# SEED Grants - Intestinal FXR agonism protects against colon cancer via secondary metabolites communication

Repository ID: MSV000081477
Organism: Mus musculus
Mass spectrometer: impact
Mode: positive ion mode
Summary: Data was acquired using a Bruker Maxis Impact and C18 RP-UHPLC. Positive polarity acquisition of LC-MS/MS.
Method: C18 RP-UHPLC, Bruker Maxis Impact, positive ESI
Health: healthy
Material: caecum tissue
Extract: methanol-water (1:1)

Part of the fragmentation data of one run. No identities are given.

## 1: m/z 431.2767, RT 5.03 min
<peaks>
#1 {79.060, 5}
#2 {97.103, 7}
#3 {119.088, 11}
#4 {135.081, 6}
#5 {135.113, 7}
#6 {147.115, 9}
#7 {149.131, 10}
#8 {152.049, 5}
#9 {156.141, 6}
#10 {159.116, 5}
#11 {160.120, 7}
#12 {161.142, 6}
#13 {163.109, 6}
#14 {175.145, 8}
#15 {186.138, 9}
#16 {187.147, 6}
#17 {199.146, 17}
#18 {213.126, 8}
#19 {231.092, 6}
#20 {241.163, 5}
#21 {299.060, 5}
#22 {320.214, 7}
#23 {355.259, 10}
#24 {356.265, 7}
#25 {396.307, 7}
#26 {414.234, 6}
#27 {429.254, 17}
#28 {431.271, 100}
</peaks>

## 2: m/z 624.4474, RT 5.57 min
<peaks>
#1 {477.989, 5}
#2 {540.006, 10}
#3 {558.018, 4}
#4 {622.029, 100}
</peaks>

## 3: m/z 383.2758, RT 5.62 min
<peaks>
#1 {105.074, 4}
#2 {121.067, 5}
#3 {127.118, 4}
#4 {135.082, 3}
#5 {157.066, 3}
#6 {161.134, 3}
#7 {171.029, 3}
#8 {175.112, 3}
#9 {179.157, 3}
#10 {188.146, 4}
#11 {198.977, 3}
#12 {199.148, 4}
#13 {210.995, 3}
#14 {212.244, 4}
#15 {284.275, 5}
#16 {311.145, 4}
#17 {313.217, 4}
#18 {381.169, 3}
#19 {381.261, 76}
#20 {383.276, 100}
</peaks>

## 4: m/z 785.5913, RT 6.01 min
<peaks>
#1 {86.097, 11}
#2 {133.974, 6}
#3 {159.093, 9}
#4 {161.130, 11}
#5 {167.080, 6}
#6 {175.151, 7}
#7 {199.023, 6}
#8 {203.130, 6}
#9 {215.177, 7}
#10 {225.165, 9}
#11 {337.243, 8}
#12 {339.262, 25}
#13 {355.258, 12}
#14 {356.260, 6}
#15 {357.277, 100}
#16 {358.282, 32}
#17 {374.276, 8}
#18 {395.276, 10}
#19 {429.265, 6}
#20 {576.544, 7}
#21 {625.999, 7}
#22 {710.031, 8}
#23 {769.425, 8}
#24 {776.974, 7}
#25 {777.896, 8}
#26 {782.464, 6}
#27 {783.473, 7}
#28 {783.525, 7}
</peaks>

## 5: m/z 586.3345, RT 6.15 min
<peaks>
#1 {109.102, 5}
#2 {131.082, 8}
#3 {132.044, 6}
#4 {136.017, 7}
#5 {140.070, 6}
#6 {172.004, 6}
#7 {183.967, 6}
#8 {198.155, 6}
#9 {207.007, 17}
#10 {233.189, 7}
#11 {238.124, 6}
#12 {252.267, 100}
#13 {253.277, 11}
#14 {268.065, 8}
#15 {271.284, 6}
#16 {286.067, 9}
#17 {287.070, 7}
#18 {287.144, 5}
#19 {309.101, 5}
#20 {350.252, 17}
#21 {362.699, 6}
#22 {383.291, 5}
#23 {415.208, 6}
#24 {424.215, 6}
#25 {454.094, 6}
#26 {494.283, 33}
#27 {567.255, 7}
#28 {584.412, 6}
</peaks>

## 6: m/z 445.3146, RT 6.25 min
<peaks>
#1 {109.099, 8}
#2 {121.102, 6}
#3 {131.087, 8}
#4 {139.037, 9}
#5 {143.050, 6}
#6 {146.061, 7}
#7 {149.061, 9}
#8 {149.093, 9}
#9 {156.079, 7}
#10 {161.058, 23}
#11 {161.130, 10}
#12 {162.059, 8}
#13 {164.071, 30}
#14 {165.054, 16}
#15 {165.071, 10}
#16 {173.057, 13}
#17 {174.064, 7}
#18 {175.078, 8}
#19 {177.055, 6}
#20 {177.089, 8}
#21 {193.050, 13}
#22 {194.055, 8}
#23 {219.064, 9}
#24 {219.175, 7}
#25 {398.304, 100}
#26 {399.308, 21}
#27 {400.324, 13}
#28 {445.314, 34}
</peaks>

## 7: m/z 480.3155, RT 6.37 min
<peaks>
#1 {93.085, 2}
#2 {117.071, 2}
#3 {121.103, 2}
#4 {124.069, 3}
#5 {127.114, 2}
#6 {135.081, 4}
#7 {136.129, 3}
#8 {149.096, 6}
#9 {173.131, 3}
#10 {184.072, 2}
#11 {187.147, 3}
#12 {202.161, 2}
#13 {204.146, 2}
#14 {205.042, 2}
#15 {215.153, 2}
#16 {241.135, 3}
#17 {278.134, 2}
#18 {306.277, 2}
#19 {311.181, 3}
#20 {327.240, 3}
#21 {329.258, 2}
#22 {341.281, 2}
#23 {354.124, 2}
#24 {365.071, 2}
#25 {402.237, 2}
#26 {405.308, 2}
#27 {423.316, 2}
#28 {480.314, 100}
</peaks>

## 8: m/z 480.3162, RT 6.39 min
<peaks>
#1 {101.056, 5}
#2 {107.085, 6}
#3 {120.063, 4}
#4 {120.083, 6}
#5 {131.941, 5}
#6 {133.106, 5}
#7 {145.101, 6}
#8 {149.096, 7}
#9 {162.130, 5}
#10 {177.165, 5}
#11 {184.075, 6}
#12 {189.165, 5}
#13 {192.071, 5}
#14 {199.146, 5}
#15 {207.133, 5}
#16 {222.087, 5}
#17 {239.005, 6}
#18 {240.139, 6}
#19 {242.253, 5}
#20 {251.121, 5}
#21 {306.270, 5}
#22 {334.140, 5}
#23 {356.666, 5}
#24 {411.348, 6}
#25 {415.281, 5}
#26 {419.232, 5}
#27 {442.344, 5}
#28 {480.314, 100}
</peaks>

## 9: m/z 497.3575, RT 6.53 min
<peaks>
#1 {104.108, 13}
#2 {125.000, 6}
#3 {184.073, 100}
#4 {185.076, 6}
#5 {313.273, 5}
#6 {497.360, 21}
</peaks>

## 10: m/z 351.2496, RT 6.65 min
<peaks>
#1 {79.052, 6}
#2 {90.948, 6}
#3 {105.072, 6}
#4 {148.970, 6}
#5 {149.055, 6}
#6 {151.036, 6}
#7 {158.977, 7}
#8 {163.064, 5}
#9 {178.976, 7}
#10 {190.999, 6}
#11 {195.068, 6}
#12 {200.867, 6}
#13 {203.057, 7}
#14 {237.022, 6}
#15 {244.996, 6}
#16 {247.023, 6}
#17 {261.152, 6}
#18 {267.079, 7}
#19 {284.093, 8}
#20 {314.219, 6}
#21 {314.278, 6}
#22 {314.909, 6}
#23 {325.168, 6}
#24 {333.329, 6}
#25 {335.188, 5}
#26 {349.183, 6}
#27 {349.236, 26}
#28 {351.251, 100}
</peaks>

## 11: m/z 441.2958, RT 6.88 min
<peaks>
#1 {81.075, 7}
#2 {107.084, 7}
#3 {108.097, 7}
#4 {115.085, 6}
#5 {120.080, 10}
#6 {121.104, 10}
#7 {133.100, 9}
#8 {136.074, 16}
#9 {145.102, 11}
#10 {147.116, 7}
#11 {154.061, 6}
#12 {161.132, 22}
#13 {165.056, 21}
#14 {173.141, 8}
#15 {175.154, 8}
#16 {182.080, 20}
#17 {187.147, 8}
#18 {189.162, 14}
#19 {199.173, 7}
#20 {201.159, 18}
#21 {209.905, 8}
#22 {213.162, 7}
#23 {279.988, 7}
#24 {311.217, 6}
#25 {439.259, 7}
#26 {439.303, 24}
#27 {439.353, 9}
#28 {441.295, 100}
</peaks>

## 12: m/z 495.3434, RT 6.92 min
<peaks>
#1 {95.083, 6}
#2 {98.986, 5}
#3 {133.102, 6}
#4 {135.117, 9}
#5 {149.133, 7}
#6 {155.011, 7}
#7 {159.111, 5}
#8 {161.133, 7}
#9 {177.167, 6}
#10 {184.073, 7}
#11 {187.145, 11}
#12 {189.119, 5}
#13 {192.050, 5}
#14 {193.158, 9}
#15 {195.168, 5}
#16 {197.114, 7}
#17 {199.150, 9}
#18 {201.170, 8}
#19 {261.183, 5}
#20 {303.235, 5}
#21 {343.205, 5}
#22 {369.203, 6}
#23 {401.320, 5}
#24 {414.308, 6}
#25 {436.234, 6}
#26 {438.311, 6}
#27 {493.323, 7}
#28 {495.342, 100}
</peaks>

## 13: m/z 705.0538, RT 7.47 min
<peaks>
#1 {147.118, 9}
#2 {149.134, 7}
#3 {175.146, 5}
#4 {177.165, 4}
#5 {184.073, 8}
#6 {187.147, 6}
#7 {207.173, 4}
#8 {215.178, 8}
#9 {219.173, 11}
#10 {220.175, 4}
#11 {245.191, 21}
#12 {273.222, 9}
#13 {285.220, 4}
#14 {299.239, 9}
#15 {381.316, 7}
#16 {409.350, 5}
#17 {421.347, 20}
#18 {422.350, 9}
#19 {439.356, 67}
#20 {440.361, 34}
#21 {441.367, 4}
#22 {457.365, 20}
#23 {458.374, 10}
#24 {479.348, 100}
#25 {480.351, 27}
#26 {481.356, 5}
#27 {497.358, 9}
</peaks>

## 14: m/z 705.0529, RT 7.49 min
<peaks>
#1 {135.116, 6}
#2 {149.133, 10}
#3 {165.131, 5}
#4 {177.164, 5}
#5 {189.164, 7}
#6 {193.160, 5}
#7 {195.173, 4}
#8 {203.181, 5}
#9 {207.171, 4}
#10 {215.178, 8}
#11 {219.173, 7}
#12 {241.195, 4}
#13 {245.189, 19}
#14 {246.194, 5}
#15 {273.215, 7}
#16 {299.235, 6}
#17 {381.312, 6}
#18 {409.345, 6}
#19 {421.345, 16}
#20 {422.351, 9}
#21 {439.356, 50}
#22 {440.362, 27}
#23 {457.367, 12}
#24 {458.371, 7}
#25 {479.349, 100}
#26 {480.352, 23}
#27 {481.354, 5}
#28 {497.360, 7}
</peaks>

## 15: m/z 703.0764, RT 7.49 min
<peaks>
#1 {149.134, 7}
#2 {159.116, 10}
#3 {161.135, 7}
#4 {184.073, 8}
#5 {189.163, 6}
#6 {195.173, 6}
#7 {201.166, 10}
#8 {203.179, 14}
#9 {207.176, 10}
#10 {215.178, 14}
#11 {219.175, 14}
#12 {245.189, 34}
#13 {273.224, 9}
#14 {285.221, 12}
#15 {381.315, 7}
#16 {382.319, 6}
#17 {409.349, 14}
#18 {421.349, 25}
#19 {422.348, 12}
#20 {439.357, 78}
#21 {440.363, 25}
#22 {457.368, 36}
#23 {458.368, 10}
#24 {479.351, 100}
#25 {480.350, 24}
#26 {497.361, 8}
#27 {678.227, 8}
#28 {679.230, 7}
</peaks>

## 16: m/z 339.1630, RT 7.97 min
<peaks>
#1 {130.998, 44}
#2 {140.983, 54}
#3 {142.998, 52}
#4 {149.008, 27}
#5 {151.005, 31}
#6 {153.019, 24}
#7 {153.992, 25}
#8 {155.001, 22}
#9 {157.015, 25}
#10 {158.996, 25}
#11 {161.008, 32}
#12 {164.999, 22}
#13 {166.996, 38}
#14 {169.012, 23}
#15 {170.024, 23}
#16 {170.997, 43}
#17 {174.992, 98}
#18 {176.986, 58}
#19 {183.031, 28}
#20 {185.012, 83}
#21 {187.004, 30}
#22 {189.004, 100}
#23 {191.001, 56}
#24 {198.998, 23}
#25 {201.006, 20}
#26 {205.017, 23}
#27 {319.194, 45}
#28 {337.204, 93}
</peaks>

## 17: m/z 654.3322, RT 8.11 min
<peaks>
#1 {337.027, 11}
#2 {393.086, 21}
#3 {469.120, 5}
#4 {525.181, 31}
#5 {526.182, 7}
#6 {581.242, 100}
#7 {582.247, 27}
#8 {583.254, 6}
#9 {637.306, 48}
#10 {638.311, 24}
</peaks>

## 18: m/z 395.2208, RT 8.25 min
<peaks>
#1 {116.983, 10}
#2 {118.981, 10}
#3 {134.991, 9}
#4 {145.015, 14}
#5 {148.967, 9}
#6 {149.008, 12}
#7 {153.023, 8}
#8 {155.037, 9}
#9 {157.018, 11}
#10 {167.037, 15}
#11 {170.996, 28}
#12 {173.008, 17}
#13 {174.989, 100}
#14 {175.992, 11}
#15 {177.005, 19}
#16 {179.003, 9}
#17 {181.048, 11}
#18 {185.010, 9}
#19 {187.004, 13}
#20 {189.002, 38}
#21 {191.001, 31}
#22 {195.069, 15}
#23 {199.027, 10}
#24 {203.023, 29}
#25 {327.163, 8}
#26 {349.187, 8}
#27 {367.202, 14}
#28 {369.203, 8}
</peaks>

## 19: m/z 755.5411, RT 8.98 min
<peaks>
#1 {93.069, 33}
#2 {149.024, 31}
#3 {162.050, 59}
#4 {175.135, 96}
#5 {176.137, 61}
#6 {188.921, 30}
#7 {197.118, 37}
#8 {233.175, 100}
#9 {284.809, 45}
#10 {294.125, 38}
#11 {313.197, 30}
#12 {327.946, 31}
#13 {331.211, 31}
#14 {389.256, 89}
#15 {411.258, 31}
#16 {413.741, 41}
#17 {447.344, 31}
#18 {448.299, 59}
#19 {483.359, 31}
#20 {505.333, 33}
#21 {555.204, 31}
#22 {560.262, 33}
#23 {563.379, 80}
#24 {599.432, 34}
#25 {621.430, 34}
#26 {651.533, 32}
#27 {679.459, 63}
#28 {741.975, 30}
</peaks>

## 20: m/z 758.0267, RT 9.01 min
<peaks>
#1 {117.090, 5}
#2 {125.061, 5}
#3 {175.133, 5}
#4 {233.169, 6}
#5 {235.176, 5}
#6 {248.947, 4}
#7 {292.218, 5}
#8 {313.202, 6}
#9 {331.200, 4}
#10 {354.840, 5}
#11 {388.238, 4}
#12 {412.750, 5}
#13 {447.278, 4}
#14 {447.306, 5}
#15 {448.304, 6}
#16 {488.321, 5}
#17 {489.119, 4}
#18 {503.316, 8}
#19 {505.338, 8}
#20 {550.406, 5}
#21 {561.348, 7}
#22 {562.358, 5}
#23 {608.022, 5}
#24 {621.428, 9}
#25 {677.525, 4}
#26 {679.456, 8}
#27 {756.521, 16}
#28 {758.021, 100}
</peaks>

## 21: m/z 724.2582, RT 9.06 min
<peaks>
#1 {667.208, 6}
#2 {683.235, 100}
#3 {684.238, 48}
#4 {685.236, 44}
#5 {686.245, 7}
</peaks>

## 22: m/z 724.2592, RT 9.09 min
<peaks>
#1 {140.037, 4}
#2 {188.069, 4}
#3 {667.201, 8}
#4 {668.205, 4}
#5 {670.209, 4}
#6 {683.232, 100}
#7 {684.236, 19}
#8 {685.236, 43}
#9 {686.238, 8}
#10 {687.224, 6}
#11 {720.483, 5}
</peaks>

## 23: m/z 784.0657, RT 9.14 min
<peaks>
#1 {108.083, 43}
#2 {117.092, 82}
#3 {118.094, 32}
#4 {175.137, 69}
#5 {186.126, 44}
#6 {190.900, 40}
#7 {233.172, 100}
#8 {240.046, 30}
#9 {264.845, 29}
#10 {294.889, 31}
#11 {313.189, 39}
#12 {331.200, 48}
#13 {389.250, 44}
#14 {400.183, 40}
#15 {407.303, 33}
#16 {435.213, 30}
#17 {445.957, 33}
#18 {447.289, 99}
#19 {448.298, 31}
#20 {503.323, 41}
#21 {505.352, 40}
#22 {603.404, 30}
#23 {621.415, 90}
#24 {679.465, 34}
#25 {680.474, 29}
#26 {737.505, 39}
#27 {739.507, 33}
#28 {781.496, 32}
</peaks>

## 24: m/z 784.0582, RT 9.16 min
<peaks>
#1 {99.089, 19}
#2 {115.074, 26}
#3 {117.090, 33}
#4 {157.129, 34}
#5 {175.134, 100}
#6 {177.110, 30}
#7 {184.071, 29}
#8 {206.148, 21}
#9 {233.173, 34}
#10 {244.162, 31}
#11 {251.033, 21}
#12 {291.215, 32}
#13 {309.227, 30}
#14 {331.212, 29}
#15 {373.229, 21}
#16 {389.250, 85}
#17 {390.252, 23}
#18 {393.844, 21}
#19 {447.293, 98}
#20 {505.330, 86}
#21 {563.372, 62}
#22 {564.389, 37}
#23 {619.408, 21}
#24 {621.425, 70}
#25 {679.464, 73}
#26 {735.484, 27}
#27 {735.581, 24}
#28 {737.503, 22}
</peaks>

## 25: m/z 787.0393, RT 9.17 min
<peaks>
#1 {117.092, 5}
#2 {126.099, 4}
#3 {175.136, 8}
#4 {184.073, 9}
#5 {184.889, 4}
#6 {193.078, 4}
#7 {244.162, 4}
#8 {284.816, 4}
#9 {302.705, 5}
#10 {313.198, 8}
#11 {389.251, 14}
#12 {447.295, 22}
#13 {448.301, 10}
#14 {456.840, 4}
#15 {474.849, 4}
#16 {493.018, 4}
#17 {505.334, 17}
#18 {506.347, 6}
#19 {533.212, 4}
#20 {546.067, 4}
#21 {563.369, 6}
#22 {621.424, 13}
#23 {622.410, 9}
#24 {679.463, 4}
#25 {680.457, 4}
#26 {737.503, 7}
#27 {785.515, 13}
#28 {787.044, 100}
</peaks>

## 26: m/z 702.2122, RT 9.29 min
<peaks>
#1 {138.065, 9}
#2 {167.053, 35}
#3 {190.905, 9}
#4 {223.065, 58}
#5 {224.065, 9}
#6 {225.041, 15}
#7 {239.091, 9}
#8 {267.004, 13}
#9 {268.980, 9}
#10 {281.053, 13}
#11 {285.010, 39}
#12 {286.010, 11}
#13 {299.062, 74}
#14 {300.062, 11}
#15 {301.063, 11}
#16 {303.023, 13}
#17 {341.024, 17}
#18 {355.072, 100}
#19 {356.070, 28}
#20 {357.071, 28}
#21 {359.031, 40}
#22 {360.031, 16}
#23 {361.022, 14}
#24 {371.096, 15}
#25 {372.103, 17}
#26 {373.082, 16}
#27 {429.089, 28}
#28 {430.090, 13}
</peaks>

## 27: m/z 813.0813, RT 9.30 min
<peaks>
#1 {115.080, 16}
#2 {117.092, 21}
#3 {146.916, 15}
#4 {175.131, 44}
#5 {176.144, 16}
#6 {184.072, 100}
#7 {184.887, 18}
#8 {199.116, 15}
#9 {231.165, 16}
#10 {284.817, 15}
#11 {291.237, 29}
#12 {389.250, 23}
#13 {390.241, 20}
#14 {430.277, 19}
#15 {435.855, 17}
#16 {447.290, 23}
#17 {448.292, 29}
#18 {448.358, 16}
#19 {487.330, 24}
#20 {505.329, 70}
#21 {526.342, 15}
#22 {563.375, 53}
#23 {564.374, 21}
#24 {621.421, 79}
#25 {622.424, 23}
#26 {679.458, 41}
#27 {737.518, 25}
#28 {795.537, 20}
</peaks>

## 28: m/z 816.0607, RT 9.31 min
<peaks>
#1 {117.091, 11}
#2 {150.066, 6}
#3 {175.135, 20}
#4 {184.074, 17}
#5 {233.176, 8}
#6 {284.815, 8}
#7 {285.814, 7}
#8 {287.092, 5}
#9 {313.201, 6}
#10 {331.217, 11}
#11 {351.962, 5}
#12 {371.236, 7}
#13 {389.255, 12}
#14 {394.334, 6}
#15 {447.302, 20}
#16 {448.295, 8}
#17 {505.332, 10}
#18 {563.379, 25}
#19 {581.044, 5}
#20 {619.404, 6}
#21 {621.415, 17}
#22 {623.433, 6}
#23 {679.456, 7}
#24 {680.476, 6}
#25 {737.497, 8}
#26 {796.539, 6}
#27 {807.969, 7}
#28 {816.061, 100}
</peaks>

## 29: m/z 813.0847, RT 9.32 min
<peaks>
#1 {81.074, 22}
#2 {99.085, 19}
#3 {115.076, 19}
#4 {117.094, 67}
#5 {134.074, 21}
#6 {154.999, 25}
#7 {157.122, 33}
#8 {175.134, 39}
#9 {184.077, 83}
#10 {193.145, 27}
#11 {233.175, 44}
#12 {291.223, 30}
#13 {313.207, 24}
#14 {331.210, 37}
#15 {371.241, 21}
#16 {389.252, 100}
#17 {429.278, 22}
#18 {447.288, 70}
#19 {505.331, 33}
#20 {563.376, 91}
#21 {564.372, 23}
#22 {619.408, 29}
#23 {621.424, 80}
#24 {679.458, 65}
#25 {679.504, 24}
#26 {680.470, 23}
#27 {737.509, 50}
#28 {738.522, 30}
</peaks>

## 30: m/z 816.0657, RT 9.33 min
<peaks>
#1 {87.099, 7}
#2 {117.091, 6}
#3 {175.131, 8}
#4 {184.071, 13}
#5 {187.100, 5}
#6 {196.067, 5}
#7 {291.219, 8}
#8 {429.299, 8}
#9 {447.290, 14}
#10 {487.328, 6}
#11 {503.330, 5}
#12 {505.336, 15}
#13 {506.333, 7}
#14 {563.384, 25}
#15 {564.389, 8}
#16 {568.889, 5}
#17 {621.410, 12}
#18 {622.429, 6}
#19 {677.443, 5}
#20 {679.459, 8}
#21 {680.469, 6}
#22 {737.502, 7}
#23 {738.495, 5}
#24 {789.619, 5}
#25 {795.548, 15}
#26 {796.545, 6}
#27 {814.558, 5}
#28 {816.066, 100}
</peaks>
